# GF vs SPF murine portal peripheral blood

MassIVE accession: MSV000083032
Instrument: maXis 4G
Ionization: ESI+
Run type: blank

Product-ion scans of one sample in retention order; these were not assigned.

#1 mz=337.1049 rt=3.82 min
337.105;1000
315.155;121
299.273;110
293.177;135
289.185;146
281.016;164
271.934;117
265.034;132
263.038;114
215.965;149
200.007;114
199.089;182
168.024;242
166.978;135
155.067;128
151.007;142
139.035;125
113.138;110

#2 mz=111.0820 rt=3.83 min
111.082;1000
106.008;66
105.990;77
105.014;100
102.023;92
99.950;64
98.943;113
98.010;197
96.010;972
93.072;146
90.009;97
89.026;46
89.003;97
88.025;266
88.005;205
87.005;731
83.057;97
78.000;414

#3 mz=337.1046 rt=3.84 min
337.103;1000
335.239;83
311.089;85
304.031;100
295.050;78
290.926;83
281.046;111
264.102;88
250.943;109
246.979;88
211.012;88
208.007;83
206.981;92
193.082;166
182.881;83
177.008;85
157.091;78
145.050;90

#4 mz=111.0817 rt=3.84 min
111.081;354
105.015;42
99.015;78
97.009;48
96.013;406
95.990;47
93.021;106
89.003;49
88.021;49
88.007;88
87.093;51
87.004;1000
79.019;53
78.000;158

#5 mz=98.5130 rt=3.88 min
96.009;221
88.024;296
88.006;118
87.005;1000
80.939;133

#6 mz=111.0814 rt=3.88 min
111.082;518
105.015;76
100.956;54
99.017;96
97.030;210
97.009;40
96.010;877
92.902;87
90.948;71
90.007;100
88.024;196
88.006;158
87.005;1000
83.998;116
83.085;190
82.996;74
78.000;266
77.043;89

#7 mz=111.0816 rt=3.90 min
111.082;768
108.033;75
108.018;122
106.016;89
99.947;80
99.014;211
97.030;91
96.010;1000
89.014;89
88.025;190
87.999;30
87.005;684
79.021;96
79.001;84
78.000;391

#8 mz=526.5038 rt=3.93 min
526.509;1000
523.266;162
500.499;162
498.967;157
492.765;200
471.068;204
433.775;153
430.438;157
414.969;162
404.354;170
389.455;174
387.281;162
367.889;170
357.898;166
312.060;149
258.989;149
214.861;145
157.018;153

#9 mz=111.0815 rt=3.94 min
111.083;1000
109.074;78
99.038;88
99.020;135
98.997;135
98.128;55
96.011;296
88.021;93
87.909;65
87.005;877
84.015;108
79.021;180
78.001;128
77.041;98

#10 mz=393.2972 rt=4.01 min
393.297;1000
371.878;114
369.109;172
360.008;148
328.857;117
320.972;128
318.033;179
307.985;138
305.719;148
304.993;169
298.899;128
284.929;138
273.112;172
239.150;110
199.984;159
185.029;110
174.990;141
98.986;117

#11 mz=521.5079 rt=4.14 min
507.993;223
507.495;507
503.095;199
498.495;1000
496.918;185
491.985;199
449.959;228
442.468;223
430.969;180
428.898;190
413.186;175
350.999;232
330.977;218
311.851;218
290.002;194
170.909;199
157.027;208
139.007;213

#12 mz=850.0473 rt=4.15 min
850.042;232
811.042;84
809.016;110
807.998;1000
807.922;94
682.474;78
675.989;75
432.938;75
402.273;79
357.951;83
346.882;97
327.983;75
319.921;75
269.989;94
246.913;89
245.936;107
229.920;86
227.930;251
